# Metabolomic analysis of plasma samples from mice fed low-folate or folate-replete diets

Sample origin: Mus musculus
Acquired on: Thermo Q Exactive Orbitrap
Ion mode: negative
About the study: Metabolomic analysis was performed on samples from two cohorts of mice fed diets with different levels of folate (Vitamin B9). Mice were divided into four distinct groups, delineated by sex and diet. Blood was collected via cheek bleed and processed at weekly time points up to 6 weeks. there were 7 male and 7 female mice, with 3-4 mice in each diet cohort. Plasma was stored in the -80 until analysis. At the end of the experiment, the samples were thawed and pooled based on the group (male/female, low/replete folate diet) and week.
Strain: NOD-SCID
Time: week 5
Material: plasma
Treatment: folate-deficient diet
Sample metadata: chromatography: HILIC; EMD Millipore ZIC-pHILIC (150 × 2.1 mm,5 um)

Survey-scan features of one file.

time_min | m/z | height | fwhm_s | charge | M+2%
5.85 | 151.040 | 2.3e5 | 17 | - | -
5.85 | 89.006 | 1.7e5 | 15 | - | -
5.87 | 220.937 | 1.0e5 | 9 | - | -
5.87 | 282.252 | 7.6e4 | 8 | - | -
5.89 | 203.869 | 1.4e5 | 62 | - | -
5.89 | 89.008 | 1.2e5 | 8 | - | -
5.89 | 91.031 | 8.9e4 | 7 | - | -
5.89 | 185.155 | 7.7e4 | 20 | - | -
5.91 | 73.030 | 1.4e5 | 13 | - | -
5.91 | 170.119 | 6.4e4 | 13 | - | -
5.93 | 247.063 | 6.7e4 | 8 | - | -
5.93 | 249.150 | 6.5e4 | 11 | - | -
5.93 | 213.186 | 6.3e4 | 5 | - | -
5.93 | 358.881 | 4.9e4 | 32 | - | -
5.93 | 873.610 | 3.9e4 | 19 | - | -
5.93 | 204.914 | 3.8e4 | 22 | - | -
5.95 | 152.002 | 1.5e5 | 6 | - | -
5.95 | 867.565 | 9.4e4 | 32 | - | -
5.95 | 194.046 | 6.7e4 | 16 | - | -
5.95 | 320.896 | 4.8e4 | 21 | - | -
5.95 | 827.074 | 4.4e4 | 6 | - | -
5.95 | 135.045 | 3.3e4 | 27 | - | -
5.97 | 167.054 | 3.2e4 | 22 | - | -
5.97 | 186.906 | 3.0e4 | 5 | - | -
5.99 | 159.887 | 1.2e5 | 12 | - | -
5.99 | 146.966 | 1.1e5 | 6 | - | -
5.99 | 273.076 | 6.8e4 | 11 | - | -
5.99 | 161.885 | 6.5e4 | 11 | - | -
5.99 | 215.065 | 5.2e4 | 11 | - | -
5.99 | 444.199 | 4.0e4 | 15 | - | -
5.99 | 268.946 | 3.4e4 | 5 | - | -
5.99 | 200.105 | 3.3e4 | 15 | - | -
5.99 | 132.930 | 2.7e4 | 11 | - | -
6.01 | 235.954 | 2.0e5 | 14 | - | -
6.01 | 313.931 | 1.4e5 | 12 | - | -
6.01 | 263.078 | 4.3e4 | 14 | - | -
6.01 | 324.073 | 3.9e4 | 19 | - | -
6.01 | 248.820 | 3.0e4 | 6 | - | -
6.01 | 339.928 | 2.8e4 | 6 | - | -
6.03 | 152.919 | 3.3e4 | 12 | - | -
6.05 | 150.921 | 7.6e4 | 13 | - | -
6.05 | 698.490 | 3.1e4 | 55 | - | -
6.07 | 248.060 | 7.9e4 | 18 | - | -
6.07 | 154.088 | 5.1e4 | 93 | - | -
6.07 | 201.052 | 3.3e4 | 12 | - | -
6.09 | 130.091 | 5.8e4 | 18 | - | -
6.10 | 334.028 | 6.8e4 | 9 | - | -
6.10 | 330.070 | 6.3e4 | 14 | - | -
6.10 | 131.085 | 4.0e4 | 18 | - | -
6.10 | 269.126 | 3.1e4 | 9 | - | -
6.10 | 122.073 | 3.0e4 | 71 | - | -
6.10 | 177.092 | 2.8e4 | 33 | - | -
6.12 | 235.040 | 5.5e4 | 14 | - | -
6.12 | 284.268 | 4.9e4 | 99 | - | -
6.12 | 697.485 | 4.1e4 | 70 | - | -
6.12 | 127.040 | 3.0e4 | 24 | - | -
6.12 | 166.047 | 2.8e4 | 13 | - | -
6.14 | 285.800 | 9.9e4 | 131 | - | -
6.14 | 136.101 | 8.9e4 | 14 | - | -
6.14 | 136.035 | 8.7e4 | 18 | - | -
6.14 | 268.071 | 8.7e4 | 18 | - | -
6.14 | 238.128 | 7.0e4 | 151 | - | -
6.14 | 381.204 | 4.9e4 | 54 | - | -
6.14 | 166.062 | 3.5e4 | 72 | - | -
6.14 | 219.078 | 3.3e4 | 15 | - | -
6.14 | 282.099 | 2.7e4 | 17 | - | -
6.16 | 304.053 | 1.6e5 | 12 | - | -
6.16 | 116.035 | 8.7e4 | 14 | - | -
6.16 | 267.059 | 6.0e4 | 17 | - | -
6.16 | 154.063 | 5.1e4 | 24 | - | -
6.16 | 178.073 | 5.0e4 | 15 | - | -
6.16 | 343.064 | 4.9e4 | 14 | - | -
6.16 | 351.057 | 4.6e4 | 15 | - | -
6.16 | 159.030 | 4.6e4 | 18 | - | -
6.16 | 527.002 | 4.4e4 | 19 | - | -
6.16 | 456.118 | 4.3e4 | 14 | - | -
6.16 | 311.070 | 3.6e4 | 12 | - | -
6.16 | 235.122 | 3.6e4 | 56 | - | -
6.16 | 293.070 | 3.6e4 | 15 | - | -
6.16 | 395.021 | 3.4e4 | 14 | - | -
6.16 | 756.560 | 3.3e4 | 59 | - | -
6.16 | 441.040 | 3.0e4 | 11 | - | -
6.18 | 478.162 | 1.6e5 | 15 | 1 | -
6.18 | 116.072 | 1.5e5 | 15 | - | -
6.18 | 535.155 | 1.2e5 | 11 | - | -
6.18 | 329.049 | 8.9e4 | 17 | - | -
6.18 | 169.018 | 8.5e4 | 11 | - | -
6.18 | 557.138 | 7.6e4 | 13 | - | -
6.18 | 406.135 | 6.0e4 | 9 | - | -
6.18 | 365.092 | 4.2e4 | 17 | - | -
6.18 | 181.037 | 3.8e4 | 14 | - | -
6.18 | 169.124 | 3.7e4 | 32 | - | -
6.18 | 471.008 | 2.8e4 | 14 | - | -
6.18 | 282.110 | 2.7e4 | 15 | - | -
6.20 | 449.025 | 2.2e5 | 17 | 1 | -
6.20 | 543.140 | 7.0e4 | 11 | - | -
6.20 | 206.972 | 7.0e4 | 13 | - | -
6.20 | 305.030 | 5.5e4 | 18 | - | -
6.20 | 135.971 | 3.8e4 | 59 | - | -
6.20 | 231.099 | 3.5e4 | 14 | - | -
6.20 | 328.156 | 3.4e4 | 28 | - | -
6.20 | 136.028 | 3.2e4 | 12 | - | -
6.20 | 269.103 | 3.2e4 | 148 | - | -
6.20 | 130.048 | 3.1e4 | 18 | - | -
6.22 | 157.013 | 6.7e4 | 15 | - | -
6.22 | 448.029 | 6.0e4 | 14 | - | -
6.22 | 230.115 | 4.3e4 | 19 | - | -
6.22 | 156.944 | 4.0e4 | 26 | - | -
6.22 | 114.020 | 3.6e4 | 22 | - | -
6.22 | 81.046 | 3.3e4 | 67 | - | -
6.22 | 226.109 | 3.0e4 | 118 | - | -
6.22 | 371.048 | 3.0e4 | 12 | - | -
6.24 | 239.093 | 3.7e4 | 127 | - | -
6.24 | 225.089 | 3.4e4 | 17 | - | -
6.26 | 167.108 | 4.3e4 | 134 | - | -
6.26 | 241.218 | 3.3e4 | 79 | - | -
6.26 | 766.544 | 2.7e4 | 40 | - | -
6.28 | 161.046 | 1.7e5 | 18 | - | -
6.28 | 239.060 | 4.9e4 | 116 | - | -
6.28 | 466.309 | 2.9e4 | 62 | - | -
6.30 | 119.035 | 3.0e5 | 14 | - | -
6.30 | 396.117 | 1.2e5 | 11 | - | -
6.30 | 218.046 | 4.8e4 | 19 | - | -
6.30 | 311.114 | 2.7e4 | 20 | - | -
6.32 | 217.083 | 1.3e5 | 15 | - | -
6.32 | 215.838 | 9.4e4 | 12 | - | -
6.32 | 493.146 | 7.7e4 | 14 | - | -
6.32 | 418.099 | 7.2e4 | 11 | - | -
6.32 | 157.087 | 6.1e4 | 165 | - | -
6.32 | 300.987 | 5.9e4 | 13 | - | -
6.32 | 138.860 | 5.2e4 | 96 | - | -
6.32 | 287.798 | 4.8e4 | 79 | - | -
6.32 | 203.071 | 4.7e4 | 21 | - | -
6.32 | 218.967 | 4.0e4 | 12 | - | -
6.32 | 128.072 | 3.7e4 | 37 | - | -
6.32 | 182.050 | 3.2e4 | 16 | - | -
6.32 | 113.025 | 3.1e4 | 25 | - | -
6.32 | 489.198 | 2.9e4 | 18 | - | -
6.34 | 289.141 | 1.6e5 | 18 | 1 | -
6.34 | 279.060 | 1.3e5 | 13 | - | -
6.34 | 295.771 | 5.8e4 | 11 | - | -
6.34 | 888.572 | 4.1e4 | 127 | - | -
6.34 | 177.041 | 3.9e4 | 19 | - | -
6.34 | 217.836 | 3.8e4 | 11 | - | -
6.34 | 223.009 | 3.8e4 | 15 | - | -
6.34 | 380.979 | 3.5e4 | 21 | - | -
6.36 | 136.863 | 2.5e5 | 99 | - | -
6.36 | 134.049 | 2.4e5 | 9 | - | -
6.36 | 126.905 | 7.5e4 | 11 | - | -
6.36 | 333.120 | 7.4e4 | 20 | - | -
6.36 | 211.098 | 4.8e4 | 45 | - | -
6.36 | 297.769 | 4.8e4 | 11 | - | -
6.36 | 324.006 | 4.6e4 | 26 | - | -
6.36 | 131.010 | 4.6e4 | 12 | - | -
6.36 | 883.540 | 3.0e4 | 43 | - | -
6.36 | 406.953 | 2.8e4 | 8 | - | -
6.38 | 150.018 | 1.3e5 | 16 | - | -
6.38 | 339.124 | 1.1e5 | 15 | - | -
6.38 | 330.997 | 8.7e4 | 22 | - | -
6.38 | 319.077 | 8.0e4 | 16 | - | -
6.38 | 569.166 | 7.9e4 | 98 | - | -
6.38 | 173.987 | 7.8e4 | 12 | - | -
6.38 | 253.020 | 5.7e4 | 14 | - | -
6.38 | 224.804 | 4.4e4 | 15 | - | -
6.38 | 225.934 | 3.6e4 | 15 | - | -
6.38 | 173.082 | 3.5e4 | 34 | - | -
6.38 | 305.764 | 3.3e4 | 76 | - | -
6.38 | 305.083 | 3.2e4 | 12 | - | -
6.38 | 203.160 | 3.2e4 | 12 | - | -
6.38 | 90.954 | 3.1e4 | 70 | - | -
6.38 | 186.056 | 2.9e4 | 13 | - | -
6.40 | 142.066 | 1.4e5 | 15 | - | -
6.40 | 299.069 | 1.1e5 | 15 | - | -
6.40 | 857.525 | 1.0e5 | 114 | 1 | -
6.40 | 159.093 | 6.7e4 | 13 | - | -
6.40 | 216.969 | 6.4e4 | 14 | - | -
6.40 | 176.057 | 6.2e4 | 14 | - | -
6.40 | 188.037 | 5.9e4 | 20 | - | -
6.40 | 445.130 | 5.0e4 | 14 | - | -
6.40 | 190.010 | 4.9e4 | 16 | - | -
6.40 | 203.542 | 4.6e4 | 22 | - | -
6.40 | 403.045 | 4.0e4 | 13 | - | -
6.40 | 317.080 | 3.4e4 | 14 | - | -
6.40 | 227.932 | 3.1e4 | 12 | - | -
6.40 | 166.047 | 2.9e4 | 35 | - | -
6.42 | 354.108 | 3.2e5 | 12 | 1 | -
6.42 | 320.063 | 9.9e4 | 14 | - | -
6.42 | 204.080 | 8.0e4 | 13 | - | -
6.42 | 100.041 | 5.4e4 | 19 | - | -
6.42 | 129.033 | 5.2e4 | 12 | - | -
6.42 | 121.041 | 5.2e4 | 15 | - | -
6.42 | 324.073 | 5.1e4 | 15 | - | -
6.42 | 153.054 | 4.7e4 | 13 | - | -
6.42 | 236.950 | 4.7e4 | 14 | - | -
6.42 | 818.257 | 4.3e4 | 13 | - | -
6.42 | 117.054 | 4.0e4 | 24 | - | -
6.42 | 699.500 | 3.7e4 | 83 | - | -
6.42 | 308.015 | 3.1e4 | 13 | - | -
6.44 | 134.049 | 2.5e5 | 6 | - | -
6.44 | 379.979 | 2.2e5 | 18 | - | -
